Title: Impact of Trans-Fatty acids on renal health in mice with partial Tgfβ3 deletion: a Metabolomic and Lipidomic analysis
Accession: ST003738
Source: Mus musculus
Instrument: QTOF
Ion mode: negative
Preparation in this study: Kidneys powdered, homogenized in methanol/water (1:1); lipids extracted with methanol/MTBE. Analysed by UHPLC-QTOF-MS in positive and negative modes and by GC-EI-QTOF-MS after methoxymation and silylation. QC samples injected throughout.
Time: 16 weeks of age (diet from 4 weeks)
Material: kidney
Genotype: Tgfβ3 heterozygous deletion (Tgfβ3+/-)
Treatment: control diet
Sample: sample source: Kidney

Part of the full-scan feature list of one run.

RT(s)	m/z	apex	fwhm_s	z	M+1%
1831	278.908	1.2e3	16	-	-
1831	342.845	1.1e3	9	-	-
1832	375.951	3.9e3	188	-	-
1833	321.892	1.3e3	33	-	-
1833	233.946	1.3e3	13	-	-
1833	656.031	1.2e3	191	-	-
1835	340.984	1.3e3	284	-	-
1836	814.098	1.4e3	346	-	-
1836	148.951	1.2e3	20	-	-
1840	336.877	2.2e3	11	-	-
1841	480.880	1.4e3	367	-	-
1841	308.858	1.3e3	10	-	-
1842	178.950	1.3e3	18	-	-
1842	305.914	1.2e3	44	-	-
1843	171.875	1.3e3	212	-	-
1844	342.847	1.2e3	29	-	-
1845	255.010	1.8e3	235	-	-
1849	458.001	5.3e3	306	-	-
1850	556.815	1.2e3	10	-	-
1851	374.955	2.3e3	279	-	-
1852	336.865	2.9e3	7	-	-
1852	172.867	2.2e3	644	-	-
1853	248.884	1.5e3	148	-	-
1854	459.002	2.1e3	193	-	-
1855	123.005	1.6e3	188	-	-
1855	297.827	1.2e3	11	-	-
1856	606.038	2.3e3	334	-	-
1856	404.857	1.3e3	67	-	-
1856	310.859	1.2e3	190	-	-
1857	152.979	1.2e3	50	-	-
1858	355.029	2.8e3	289	1	30
1858	878.087	1.5e3	313	-	-
1860	219.951	1.5e3	31	-	-
1860	250.982	1.2e3	324	-	-
1861	489.827	1.2e3	146	-	-
1861	296.990	1.2e3	316	-	-
1861	508.874	1.2e3	6	-	-
1862	324.886	1.9e3	8	-	-
1864	365.889	1.3e3	60	-	-
1864	276.899	1.3e3	76	-	-
1864	257.918	1.2e3	21	-	-
1865	310.964	1.7e3	106	-	-
1865	233.944	1.2e3	16	-	-
1865	556.814	1.1e3	73	-	-
1866	328.956	3.3e3	296	-	-
1866	804.069	1.4e3	311	-	-
1866	119.932	1.2e3	38	-	-
1866	376.949	1.2e3	100	-	-
1867	180.915	1.9e3	15	-	-
1867	233.930	1.2e3	14	-	-
1868	166.994	2.9e3	288	-	-
1868	521.991	1.9e3	182	-	-
1868	188.940	1.5e3	10	-	-
1868	291.884	1.2e3	43	-	-
1869	329.029	2.2e3	173	-	-
1869	178.952	1.4e3	56	-	-
1870	521.775	1.7e3	459	-	-
1870	449.971	1.4e3	301	-	-
1871	680.057	1.7e3	365	-	-
1871	57.961	1.2e3	55	-	-
1872	236.947	1.3e3	17	-	-
1874	225.897	1.4e3	61	-	-
1875	406.861	3.8e3	696	-	-
1875	148.954	1.2e3	19	-	-
1877	806.065	1.2e3	311	-	-
1879	178.977	1.4e3	27	-	-
1879	305.914	1.1e3	57	-	-
1881	129.880	4.5e3	689	-	-
1881	166.923	1.3e3	54	-	-
1881	950.945	1.3e3	298	-	-
1881	494.872	1.2e3	149	-	-
1882	90.905	3.2e3	698	-	-
1882	209.927	2.0e3	386	-	-
1882	350.860	1.7e3	392	-	-
1882	466.828	1.2e3	45	-	-
1883	213.916	1.9e3	297	-	-
1884	180.901	4.6e3	681	-	-
1884	117.936	1.2e3	59	-	-
1885	194.897	1.4e3	375	-	-
1885	342.849	1.3e3	29	-	-
1885	321.893	1.3e3	102	-	-
1886	511.822	1.3e3	624	-	-
1886	262.911	1.2e3	85	-	-
1887	61.989	1.4e3	48	-	-
1887	309.858	1.2e3	70	-	-
1887	229.917	1.1e3	7	-	-
1889	367.903	1.3e3	58	-	-
1889	137.873	1.2e3	59	-	-
1890	421.840	1.7e3	393	-	-
1890	620.778	1.4e3	491	-	-
1891	204.981	5.6e3	743	-	-
1892	218.869	5.3e3	696	-	-
1892	138.906	2.4e3	509	-	-
1892	305.862	2.0e3	69	-	-
1894	443.830	3.0e3	713	-	-
1895	91.022	1.2e3	72	-	-
1899	117.000	4.8e3	750	-	-
1899	480.814	1.2e3	330	-	-
1900	178.978	1.3e3	21	-	-
1902	488.830	2.2e3	690	-	-
1902	116.986	1.4e3	95	-	-
1902	312.172	1.3e3	131	-	-
1902	233.945	1.2e3	10	-	-
1903	305.865	1.5e3	30	-	-
1903	117.936	1.2e3	25	-	-
1903	738.950	1.1e3	491	-	-
1905	248.882	1.5e3	27	-	-
1905	119.932	1.3e3	64	-	-
1905	342.852	1.2e3	6	-	-
1906	219.952	1.8e3	64	-	-
1906	248.884	1.4e3	31	-	-
1907	118.944	1.6e3	144	-	-
1907	952.106	1.3e3	315	-	-
1907	162.933	1.2e3	10	-	-
1910	353.855	1.2e3	23	-	-
1911	308.860	1.7e3	665	-	-
1912	336.877	2.2e3	7	-	-
1913	91.022	1.5e3	39	-	-
1913	514.891	1.3e3	54	-	-
1913	157.931	1.2e3	80	-	-
1913	404.857	1.2e3	19	-	-
1915	888.116	1.3e3	322	1	66
1921	191.001	1.3e3	75	-	-
1922	236.928	1.3e3	88	-	-
1923	152.902	1.2e3	19	-	-
1925	233.931	1.2e3	50	-	-
1926	384.935	2.4e3	43	-	-
1926	439.888	1.3e3	58	-	-
1928	316.948	3.8e3	46	-	-
1929	666.837	1.9e3	49	-	-
1930	371.901	1.3e3	73	-	-
1931	452.922	2.0e3	41	-	-
1933	588.896	1.5e3	41	-	-
1933	147.893	1.3e3	88	-	-
1934	196.921	1.3e3	38	-	-
1935	248.961	5.0e3	72	-	-
1935	520.909	2.0e3	42	-	-
1935	344.862	1.3e3	8	-	-
1936	464.879	1.5e3	30	-	-
1936	656.882	1.2e3	35	-	-
1937	802.811	1.2e3	32	-	-
1938	194.924	3.3e3	37	-	-
1938	330.897	2.0e3	43	-	-
1939	680.793	1.2e3	35	-	-
1940	396.891	4.0e3	38	-	-
1940	362.943	1.6e3	114	-	-
1940	734.825	1.3e3	39	-	-
1941	805.985	4.0e3	869	-	-
1941	462.879	2.6e3	56	-	-
1941	678.796	1.6e3	43	-	-
1941	106.926	1.2e3	28	-	-
1942	192.929	5.7e3	39	-	-
1942	744.780	1.4e3	49	-	-
1944	328.903	3.8e3	36	-	-
1945	188.946	2.2e3	89	-	-
1945	746.782	1.3e3	41	-	-
1947	148.918	2.6e3	34	-	-
1947	148.941	1.8e3	28	-	-
1947	214.912	1.3e3	15	-	-
1948	398.886	1.9e3	45	-	-
1948	676.794	1.9e3	56	-	-
1948	610.808	1.9e3	31	-	-
1948	544.819	1.6e3	32	-	-
1948	262.912	1.3e3	109	-	-
1948	612.805	1.2e3	35	-	-
1949	139.891	2.1e3	74	-	-
1949	598.852	1.8e3	48	-	-
1949	91.022	1.2e3	7	-	-
1950	102.975	4.3e3	145	-	-
1950	968.004	3.5e3	1200	-	-
1950	326.877	1.3e3	48	-	-
1951	476.831	2.4e3	34	-	-
1951	542.821	2.2e3	31	-	-
1951	203.973	2.0e3	23	-	-
1951	478.828	1.4e3	34	-	-
1951	622.766	1.2e3	30	-	-
1951	344.859	1.2e3	24	-	-
1952	340.857	3.9e3	32	-	-
1952	390.874	1.2e3	41	-	-
1952	393.894	1.2e3	47	-	-
1953	325.905	1.2e3	51	-	-
1955	406.852	1.8e3	11	-	-
1956	254.987	1.6e3	31	-	-
1956	143.940	1.4e3	12	-	-
1956	224.996	1.1e3	34	-	-
1957	188.933	2.9e3	178	-	-
1957	354.980	1.3e3	38	-	-
1957	424.984	1.3e3	50	-	-
1957	483.856	1.2e3	25	-	-
1958	472.833	4.2e3	26	-	-
1958	349.903	2.6e3	17	1	31
1958	540.820	2.6e3	29	-	-
1958	608.807	2.3e3	36	-	-
1958	404.848	2.1e3	14	-	-
1958	512.873	1.7e3	17	-	-
1958	304.983	1.4e3	24	-	-
1958	560.978	1.4e3	40	-	-
1958	618.769	1.2e3	11	-	-
1958	257.919	1.1e3	45	-	-
1959	335.862	2.7e3	22	-	-
1959	272.866	1.8e3	36	-	-
1959	481.855	1.7e3	14	-	-
1959	96.939	1.5e3	31	-	-
1959	408.843	1.5e3	44	-	-
1959	610.975	1.2e3	64	-	-
1959	128.933	1.2e3	176	-	-
1959	876.953	1.2e3	46	-	-
1959	56.944	1.2e3	41	-	-
1960	144.958	2.7e3	253	-	-
1960	403.984	1.7e3	6	-	-
1960	274.863	1.4e3	304	-	-
1960	116.986	1.4e3	12	-	-
1960	380.921	1.4e3	26	-	-
1961	317.082	5.4e3	9	1	26
1961	142.944	4.2e3	42	-	-
1961	206.942	2.7e3	45	-	-
1961	135.045	2.1e3	7	-	-
1961	241.051	1.6e3	6	-	-
1961	510.981	1.4e3	47	-	-
1961	462.978	1.3e3	51	-	-
1961	539.896	1.3e3	62	-	-
1961	358.987	1.2e3	6	-	-
1962	151.040	4.1e3	8	-	-
1962	290.091	3.6e3	8	-	-
1962	227.072	2.0e3	7	-	-
1962	126.936	1.8e3	52	-	-
1962	334.866	1.5e3	25	-	-
1962	460.985	1.4e3	42	-	-
1963	322.885	4.9e3	28	1	19
1963	253.919	3.6e3	5	-	-
1963	319.890	3.1e3	12	-	-
1963	388.874	2.9e3	22	-	-
1963	276.896	2.4e3	15	-	-
1963	163.925	2.2e3	11	-	-
1963	466.823	2.1e3	13	-	-
1963	450.846	1.9e3	6	-	-
1963	165.938	1.8e3	10	-	-
1963	480.016	1.7e3	8	-	-
1963	70.999	1.7e3	28	-	-
1963	534.807	1.7e3	12	-	-
1963	586.817	1.7e3	6	-	-
1963	562.970	1.5e3	64	-	-
1963	137.024	1.5e3	9	-	-
1963	602.792	1.4e3	21	-	-
1963	232.893	1.3e3	27	-	-
1963	670.778	1.3e3	25	-	-
1963	308.907	1.3e3	18	-	-
1963	270.981	1.2e3	31	-	-
1963	214.923	1.2e3	21	-	-
1964	390.005	3.7e3	7	-	-
1964	162.983	2.9e3	11	-	-
1964	164.929	2.8e3	15	-	-
1964	191.947	2.8e3	10	-	-
1964	333.077	2.7e3	8	-	-
1964	178.950	2.6e3	6	-	-
1964	456.861	2.3e3	30	-	-
1964	86.976	2.2e3	9	-	-
1964	434.871	2.2e3	5	-	-
1964	372.899	1.9e3	10	-	-
1964	440.886	1.9e3	29	-	-
1964	437.814	1.9e3	9	-	-
1964	524.849	1.8e3	48	-	-
1964	379.978	1.8e3	7	-	-
1964	278.911	1.7e3	5	-	-
1964	468.831	1.7e3	10	-	-
1964	482.813	1.6e3	14	-	-
1964	148.954	1.6e3	8	-	-
1964	508.873	1.6e3	18	-	-
1964	267.935	1.5e3	13	-	-
1964	123.005	1.4e3	14	-	-
1964	654.805	1.4e3	12	-	-
1964	212.048	1.3e3	7	-	-
1964	452.848	1.3e3	7	-	-
1964	294.885	1.2e3	11	-	-
1964	738.766	1.2e3	38	-	-
1965	194.989	3.9e3	24	-	-
1965	129.937	2.1e3	31	-	-
1965	366.905	1.5e3	15	-	-
1965	166.922	1.5e3	11	-	-
1965	605.160	1.4e3	11	-	-
1965	199.900	1.4e3	8	-	-
1965	113.942	1.4e3	18	-	-
1965	505.802	1.2e3	6	-	-
1965	660.820	1.2e3	138	-	-
1965	233.930	1.1e3	18	-	-
1966	128.878	3.8e3	12	-	-
1966	144.992	3.4e3	20	-	-
1966	218.868	3.3e3	11	-	-
1966	244.985	2.4e3	22	-	-
1966	136.863	2.4e3	18	-	-
1966	263.867	2.0e3	14	-	-
1966	524.042	1.9e3	8	-	-
1966	154.991	1.9e3	38	-	-
1966	68.996	1.8e3	23	-	-
1966	514.013	1.8e3	8	-	-
1966	165.979	1.8e3	9	-	-
1966	264.964	1.7e3	7	-	-
1966	170.988	1.7e3	60	-	-
1966	393.115	1.6e3	7	-	-
1966	474.980	1.1e3	40	-	-
1967	96.961	5.6e3	16	-	-
1967	217.861	4.4e3	15	-	-
1967	485.140	3.7e3	9	1	32
1967	206.973	3.7e3	11	-	-
1967	456.008	3.5e3	5	-	-
1967	466.035	3.5e3	8	-	-
1967	173.871	3.2e3	13	-	-
1967	309.963	2.4e3	10	-	-
1967	469.986	2.3e3	6	-	-
1967	170.871	2.1e3	10	-	-
1967	258.982	1.5e3	37	-	-
1967	305.862	1.4e3	14	-	-
1967	662.090	1.3e3	8	-	-
1968	126.881	5.4e3	13	-	-
1968	262.858	3.3e3	15	-	-
1968	174.878	2.7e3	11	-	-
1968	129.880	2.5e3	15	-	-
1968	458.002	2.3e3	8	1	41
1968	122.931	1.8e3	15	-	-
1968	338.986	1.7e3	9	-	-
1968	375.843	1.7e3	16	-	-
1968	213.916	1.6e3	9	-	-
1968	130.888	1.5e3	17	-	-
1968	532.020	1.2e3	8	-	-
1968	297.153	1.2e3	28	-	-
1968	248.885	1.2e3	17	-	-
1969	99.926	3.9e3	15	-	-
1969	373.954	2.5e3	8	-	-
1969	129.867	2.3e3	10	-	-
1969	443.831	2.0e3	15	-	-
1969	162.839	1.9e3	10	-	-
1969	220.981	1.8e3	14	-	-
1969	294.988	1.6e3	12	-	-
1969	172.867	1.5e3	13	-	-
1969	123.878	1.5e3	6	-	-
1969	328.955	1.4e3	5	-	-
1969	150.962	1.3e3	8	-	-
1969	375.951	1.2e3	6	-	-
1969	488.829	1.2e3	13	-	-
1969	143.937	1.2e3	13	-	-
1969	398.883	1.2e3	5	-	-
1969	384.864	1.1e3	22	-	-
1970	420.841	3.5e3	13	-	-
1970	223.028	3.1e3	16	-	-
1970	160.842	2.7e3	6	-	-
1970	394.976	2.4e3	39	-	-
1970	94.995	1.3e3	74	-	-
1971	494.969	4.7e3	43	-	-
1971	281.986	3.2e3	42	-	-
1971	406.858	2.3e3	18	-	-
1971	129.976	1.6e3	14	-	-
1971	119.932	1.5e3	11	-	-
1971	225.897	1.1e3	10	-	-
1972	381.980	4.3e3	45	-	-
1972	452.922	1.9e3	21	-	-
1972	512.974	1.5e3	52	-	-
1972	344.979	1.3e3	32	-	-
1973	588.896	1.4e3	21	-	-
1973	236.928	1.3e3	45	-	-
1974	676.966	1.7e3	58	-	-
1974	666.838	1.5e3	36	-	-
1974	831.950	1.3e3	237	-	-
1974	576.973	1.2e3	77	-	-
1975	530.867	2.1e3	38	-	-
1976	542.966	3.4e3	54	-	-
1976	612.967	1.7e3	64	-	-
1976	662.963	1.5e3	54	-	-
1976	826.955	1.3e3	40	-	-
1976	196.921	1.3e3	38	-	-
1977	431.977	3.9e3	45	-	-
1977	316.947	3.2e3	37	-	-
1977	520.909	1.7e3	29	-	-
1977	147.011	1.3e3	36	-	-
1978	188.933	2.0e3	10	-	-
1978	726.962	1.5e3	69	-	-
1979	214.915	1.3e3	7	-	-
1980	396.892	4.3e3	35	-	-
1980	342.855	2.3e3	40	-	-
1980	626.969	1.6e3	60	-	-
1980	143.939	1.5e3	17	-	-
1980	762.956	1.3e3	77	-	-
1981	542.822	2.0e3	35	-	-
1981	214.911	1.3e3	10	-	-
1981	876.952	1.2e3	38	-	-
1981	746.781	1.2e3	33	-	-
1982	130.941	2.7e3	139	-	-
1982	408.843	1.2e3	36	-	-
1983	188.946	1.8e3	10	-	-
1983	464.879	1.4e3	35	-	-
1984	330.897	2.2e3	35	-	-
1984	406.852	1.8e3	28	-	-
1984	532.865	1.2e3	32	-	-
1985	612.806	1.3e3	32	-	-
1985	680.793	1.3e3	35	-	-
1987	474.835	2.8e3	39	-	-
1987	260.916	2.4e3	38	-	-
1987	148.940	1.4e3	27	-	-
1987	712.960	1.3e3	75	-	-
1988	398.886	2.0e3	30	-	-
1989	340.857	4.0e3	38	-	-
